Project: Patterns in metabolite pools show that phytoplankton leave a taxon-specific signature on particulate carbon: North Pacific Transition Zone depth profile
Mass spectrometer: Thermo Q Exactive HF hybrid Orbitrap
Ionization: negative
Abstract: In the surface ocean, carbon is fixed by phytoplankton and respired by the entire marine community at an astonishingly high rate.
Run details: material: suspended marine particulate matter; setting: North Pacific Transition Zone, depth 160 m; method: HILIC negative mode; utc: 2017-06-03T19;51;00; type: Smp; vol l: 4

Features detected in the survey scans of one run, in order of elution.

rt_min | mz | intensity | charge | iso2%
1.68 | 171.066 | 1.8e5 | - | -
1.68 | 81.045 | 1.8e5 | - | -
1.68 | 157.050 | 1.8e5 | - | -
1.68 | 72.992 | 1.6e5 | - | -
1.68 | 61.011 | 1.4e5 | - | -
1.68 | 101.023 | 1.2e5 | - | -
1.70 | 80.011 | 1.2e5 | - | -
1.71 | 354.234 | 3.3e5 | - | -
1.71 | 184.007 | 9.3e4 | - | -
1.73 | 209.095 | 3.0e5 | - | -
1.73 | 382.265 | 2.3e5 | - | -
1.74 | 227.592 | 2.2e5 | - | -
1.76 | 221.118 | 2.9e5 | - | -
1.76 | 165.040 | 2.2e5 | - | -
1.76 | 61.009 | 1.7e5 | - | -
1.76 | 238.128 | 9.5e4 | - | -
1.77 | 173.118 | 2.7e5 | - | -
1.77 | 96.959 | 1.8e5 | - | -
1.77 | 102.055 | 1.3e5 | - | -
1.79 | 214.833 | 2.2e5 | - | -
1.79 | 212.835 | 1.7e5 | - | -
1.79 | 89.023 | 1.3e5 | - | -
1.79 | 213.073 | 1.2e5 | - | -
1.79 | 216.831 | 7.1e4 | - | -
1.82 | 90.970 | 1.0e5 | - | -
1.84 | 207.103 | 3.2e5 | - | -
1.84 | 203.869 | 3.2e5 | - | -
1.84 | 117.018 | 1.2e5 | - | -
1.84 | 226.054 | 1.2e5 | - | -
1.85 | 98.024 | 1.8e5 | - | -
1.90 | 61.009 | 1.9e5 | - | -
1.90 | 82.029 | 1.8e5 | - | -
1.91 | 79.956 | 1.1e5 | - | -
1.91 | 185.118 | 1.0e5 | - | -
1.94 | 163.076 | 3.6e5 | - | -
1.96 | 76.969 | 1.8e5 | - | -
1.96 | 238.109 | 1.7e5 | - | -
1.96 | 61.005 | 1.4e5 | - | -
1.96 | 210.059 | 1.1e5 | - | -
1.97 | 158.008 | 1.4e5 | - | -
